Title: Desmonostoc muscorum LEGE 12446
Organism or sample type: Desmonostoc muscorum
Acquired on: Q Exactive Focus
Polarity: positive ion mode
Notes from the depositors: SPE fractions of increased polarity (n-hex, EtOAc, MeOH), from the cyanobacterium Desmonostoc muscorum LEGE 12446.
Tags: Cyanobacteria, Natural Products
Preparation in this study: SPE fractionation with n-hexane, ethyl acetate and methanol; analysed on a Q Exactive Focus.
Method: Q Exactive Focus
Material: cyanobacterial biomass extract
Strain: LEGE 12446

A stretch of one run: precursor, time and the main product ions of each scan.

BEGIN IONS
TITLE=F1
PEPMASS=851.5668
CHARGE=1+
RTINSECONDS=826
346.1913 63
347.1945 9
390.1809 46
391.1838 11
497.2527 11
513.2499 6
523.2319 7
528.2761 16
529.2809 70
530.2845 19
535.2324 11
536.2374 15
537.2392 6
539.2255 5
541.2454 18
553.2444 10
554.2481 15
555.2589 29
557.2404 5
572.2684 29
573.2726 100
574.2754 24
624.4883 14
625.4885 6
775.5522 8
807.5782 57
808.5821 28
851.5574 13
END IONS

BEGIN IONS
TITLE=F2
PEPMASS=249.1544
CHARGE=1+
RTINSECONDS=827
68.9831 59
69.9838 8
86.9935 100
87.9940 13
105.0038 92
106.0044 11
123.0140 10
129.0397 4
147.0501 13
148.0510 2
165.0605 2
END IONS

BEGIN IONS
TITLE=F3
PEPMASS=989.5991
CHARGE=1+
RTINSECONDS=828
507.5352 5
508.5395 5
575.2286 12
607.2552 100
608.2589 26
624.2585 5
625.2664 26
626.2715 7
649.2659 67
650.2693 24
651.2906 5
667.2761 68
668.2793 21
693.2908 11
711.3024 18
712.3026 10
853.5315 5
885.5522 78
886.5555 40
903.5632 33
904.5663 16
927.5638 22
928.5629 12
929.5732 5
945.5725 21
946.5740 12
971.5881 5
989.5977 64
END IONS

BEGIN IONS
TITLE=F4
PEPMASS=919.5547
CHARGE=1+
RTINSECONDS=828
503.2437 26
504.2466 8
536.2430 6
537.2498 5
551.2696 7
552.2692 12
553.2675 5
565.2448 100
566.2495 27
591.2615 16
592.2637 6
605.2402 7
607.2557 5
621.2694 7
622.2725 11
623.2504 51
624.2540 16
625.2655 5
639.2730 9
640.2722 28
641.2604 43
642.2630 12
677.2988 6
815.5478 4
901.5531 27
902.5583 65
903.5641 29
919.5606 100
END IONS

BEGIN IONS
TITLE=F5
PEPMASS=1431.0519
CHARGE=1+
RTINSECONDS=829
602.2378 2
603.2440 2
646.2272 5
647.2333 9
648.2352 2
881.5413 9
882.5448 4
924.5239 22
925.5306 100
926.5333 40
927.5333 5
END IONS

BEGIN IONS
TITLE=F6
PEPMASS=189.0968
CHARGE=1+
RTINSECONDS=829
68.9831 67
69.9837 9
86.9934 100
87.9941 10
100.0893 3
105.0037 62
106.0047 10
123.0139 6
129.0396 3
147.0501 7
148.0520 3
END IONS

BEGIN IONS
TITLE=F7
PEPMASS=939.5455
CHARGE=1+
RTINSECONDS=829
69.9135 4
543.2241 16
544.2258 5
555.1862 6
556.1870 5
574.2427 53
575.2461 16
601.2298 63
602.2319 48
603.2309 13
628.2156 7
629.2239 79
630.2265 28
633.2574 10
634.2576 4
643.2036 27
644.2054 8
660.2428 38
661.2242 100
662.2246 34
821.5191 6
822.5209 4
852.5401 16
853.5428 9
879.5303 6
880.5301 10
881.5259 4
939.5430 8
END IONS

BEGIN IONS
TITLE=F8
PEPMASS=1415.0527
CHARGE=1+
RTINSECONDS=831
100.9458 4
101.0575 6
629.2242 14
630.2280 22
631.2346 25
632.2382 5
891.5261 3
907.5217 21
908.5253 71
909.5301 100
910.5342 29
END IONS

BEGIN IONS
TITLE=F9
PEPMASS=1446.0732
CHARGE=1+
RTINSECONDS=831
629.2242 10
630.2263 5
660.2424 5
661.2473 14
662.2484 8
821.5203 5
822.5227 4
907.5204 9
908.5240 10
909.5250 3
938.5395 10
939.5435 100
940.5458 97
941.5458 27
END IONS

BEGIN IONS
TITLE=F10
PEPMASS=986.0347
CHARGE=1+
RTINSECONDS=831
268.2994 2
480.5138 95
481.5170 23
506.5297 100
507.5331 25
603.2412 2
647.2349 3
END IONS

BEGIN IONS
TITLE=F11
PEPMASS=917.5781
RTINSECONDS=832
69.0299 3
71.0268 3
71.0310 4
101.9531 3
551.2651 50
552.2693 16
565.2474 3
579.2604 3
589.2449 3
603.2623 5
607.2562 7
621.2715 67
622.2756 20
638.2725 11
639.2766 100
640.2775 28
830.5678 4
885.5475 4
886.5533 2
899.5589 10
900.5582 7
917.5666 89
END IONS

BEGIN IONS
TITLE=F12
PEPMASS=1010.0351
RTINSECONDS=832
266.2838 9
504.5136 100
505.5169 23
506.5295 95
507.5329 21
670.2106 3
END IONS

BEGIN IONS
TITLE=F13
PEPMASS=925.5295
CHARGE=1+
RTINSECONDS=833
516.2369 21
517.2369 7
543.2241 18
544.2224 7
555.1891 15
556.1903 12
559.2194 5
560.2266 100
561.2288 33
575.2502 10
587.2139 33
588.2165 19
589.2169 8
602.2377 45
603.2429 56
604.2471 14
619.2418 17
620.2406 5
628.2172 10
629.2231 30
630.2220 13
646.2271 78
647.2310 86
648.2319 32
794.5367 7
838.5234 29
839.5259 15
925.5277 8
END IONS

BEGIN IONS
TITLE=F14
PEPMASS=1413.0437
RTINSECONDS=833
100.9458 2
629.2244 33
630.2278 7
906.5373 5
907.5217 100
908.5248 37
END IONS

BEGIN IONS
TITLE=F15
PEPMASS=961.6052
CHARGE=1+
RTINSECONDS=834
75.9141 2
106.8451 4
106.9566 2
480.5176 2
481.5201 2
579.2206 7
580.2244 3
605.2431 2
609.2717 1
623.2103 42
624.2118 16
640.2914 3
641.2949 14
642.2863 3
651.2050 25
652.2078 11
665.2759 2
682.2222 67
683.2330 22
683.3061 17
684.2859 10
901.5542 3
902.5541 2
919.5931 62
920.5958 35
943.5574 6
944.5608 3
961.6012 100
END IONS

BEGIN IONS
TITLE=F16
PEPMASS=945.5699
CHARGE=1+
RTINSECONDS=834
105.0634 3
606.2479 2
607.2545 24
608.2572 8
625.2646 11
626.2686 3
649.2656 89
650.2687 24
666.2701 9
667.2762 100
668.2789 24
885.5516 32
886.5541 34
887.5560 7
903.5526 4
927.5627 12
928.5637 6
945.5775 57
END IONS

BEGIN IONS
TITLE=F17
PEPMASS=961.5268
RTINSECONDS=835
106.8452 5
579.2194 12
580.2262 4
595.2183 3
605.2410 2
623.2103 48
624.2108 15
640.2887 3
641.2911 13
651.2053 24
652.2078 9
665.2640 3
682.2227 100
683.2377 29
683.2978 24
684.2884 10
901.5399 3
902.5583 3
919.4025 2
919.5928 64
920.5965 29
943.5576 9
944.5626 5
END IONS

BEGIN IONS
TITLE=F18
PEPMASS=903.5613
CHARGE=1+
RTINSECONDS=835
503.2457 3
531.2402 2
547.2344 2
549.2501 2
565.2412 3
575.2262 2
589.2441 8
590.2473 2
591.2613 13
592.2628 4
605.2349 6
606.2426 13
607.2549 92
608.2585 30
609.2679 5
624.2567 11
625.2652 82
626.2694 24
723.9293 2
827.5496 5
828.5508 3
885.5523 17
886.5572 32
887.5608 12
903.5621 100
END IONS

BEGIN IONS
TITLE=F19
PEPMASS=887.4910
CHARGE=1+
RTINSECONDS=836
535.1594 4
563.2141 2
591.2618 6
608.1812 3
609.1948 100
610.1971 41
627.2026 3
669.2461 2
887.4838 25
END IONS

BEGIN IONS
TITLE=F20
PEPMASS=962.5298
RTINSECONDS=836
75.9139 5
106.9563 4
579.2205 21
580.2221 17
581.2255 5
595.2141 7
596.2122 7
623.2101 42
624.2134 31
625.2119 10
640.2888 5
641.2943 18
642.3021 7
651.2065 26
652.2095 21
653.1982 7
665.2692 5
682.2234 100
683.2370 84
684.2359 29
684.2953 17
685.2809 8
919.5944 51
920.5975 56
921.5986 15
943.5555 11
944.5678 11
945.5598 5
END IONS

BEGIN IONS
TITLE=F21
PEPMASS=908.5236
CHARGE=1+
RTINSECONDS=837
69.9135 5
70.0250 5
571.2188 3
587.2305 5
588.2295 2
601.2304 3
602.2318 3
613.2320 3
629.2241 100
630.2274 100
631.2313 53
END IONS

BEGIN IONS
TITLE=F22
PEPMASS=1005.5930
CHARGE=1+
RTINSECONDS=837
622.2424 4
623.2495 26
624.2528 6
640.2512 4
641.2610 22
642.2639 6
665.2604 3
667.2748 13
668.2775 3
682.2642 5
683.2701 44
684.2742 12
709.2836 3
727.2952 31
728.2973 10
901.5469 33
902.5477 17
919.5572 50
920.5600 28
943.5580 14
944.5611 8
945.5717 8
946.5768 5
961.5671 46
962.5709 21
987.5827 19
988.5873 9
1005.5887 100
END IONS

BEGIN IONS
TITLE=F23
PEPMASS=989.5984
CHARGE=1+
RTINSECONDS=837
607.2541 53
608.2590 12
624.2583 7
625.2653 43
626.2677 11
649.2656 40
650.2689 17
651.2825 18
652.2850 6
666.2695 11
667.2757 100
668.2798 30
693.2917 58
694.2953 16
711.3020 39
712.3044 12
885.5502 33
886.5532 14
903.5620 76
904.5655 38
927.5623 11
928.5731 6
929.5799 9
945.5728 53
946.5762 31
971.5867 23
972.5919 12
989.5984 80
END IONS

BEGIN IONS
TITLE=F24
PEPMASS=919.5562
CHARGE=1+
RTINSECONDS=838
90.9653 1
503.2441 9
504.2509 2
537.2543 2
538.2568 2
553.2479 3
565.2446 28
566.2469 6
605.2401 1
607.2573 2
622.2725 1
623.2483 8
624.2638 2
625.2637 7
626.2675 1
640.2812 2
641.2612 6
642.2661 2
815.5480 2
816.5464 1
832.5501 4
833.5495 2
875.5649 5
876.5675 1
901.5480 17
902.5607 25
903.5681 9
919.5577 100
END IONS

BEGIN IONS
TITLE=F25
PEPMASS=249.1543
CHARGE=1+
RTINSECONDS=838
68.9831 60
69.9837 8
86.9934 100
87.9940 13
105.0037 92
106.0044 12
123.0140 11
129.0397 4
147.0501 13
148.0510 2
165.0606 2
END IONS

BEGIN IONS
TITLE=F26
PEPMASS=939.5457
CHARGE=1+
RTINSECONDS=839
69.9134 3
541.2082 4
543.2202 9
544.2269 3
555.1848 2
573.2340 14
574.2421 100
575.2446 36
591.2439 3
592.2455 2
601.2296 34
602.2327 20
603.2305 8
629.2239 59
630.2264 21
633.2553 20
634.2585 8
660.2425 63
661.2473 84
662.2485 35
852.5390 28
853.5412 23
880.5236 2
939.5479 8
END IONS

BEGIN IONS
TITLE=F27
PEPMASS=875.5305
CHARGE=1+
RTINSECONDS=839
491.2430 6
517.2233 16
518.2283 5
535.2339 8
536.2364 2
579.2238 100
580.2270 32
581.2383 4
857.5200 13
858.5244 8
END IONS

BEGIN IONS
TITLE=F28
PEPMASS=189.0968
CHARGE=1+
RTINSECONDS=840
68.9830 74
69.9838 11
86.9934 100
87.9942 11
105.0037 78
106.0045 11
123.0143 8
147.0502 10
END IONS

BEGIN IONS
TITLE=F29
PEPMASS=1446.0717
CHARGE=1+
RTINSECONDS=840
629.2240 3
660.2433 4
661.2491 13
662.2509 6
852.5365 2
907.5200 3
908.5245 3
938.5400 7
939.5461 100
940.5488 100
941.5490 25
END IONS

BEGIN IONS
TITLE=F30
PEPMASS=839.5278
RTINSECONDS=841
517.2451 4
543.2250 7
544.2267 3
560.2270 91
561.2316 100
562.2320 36
839.5242 3
END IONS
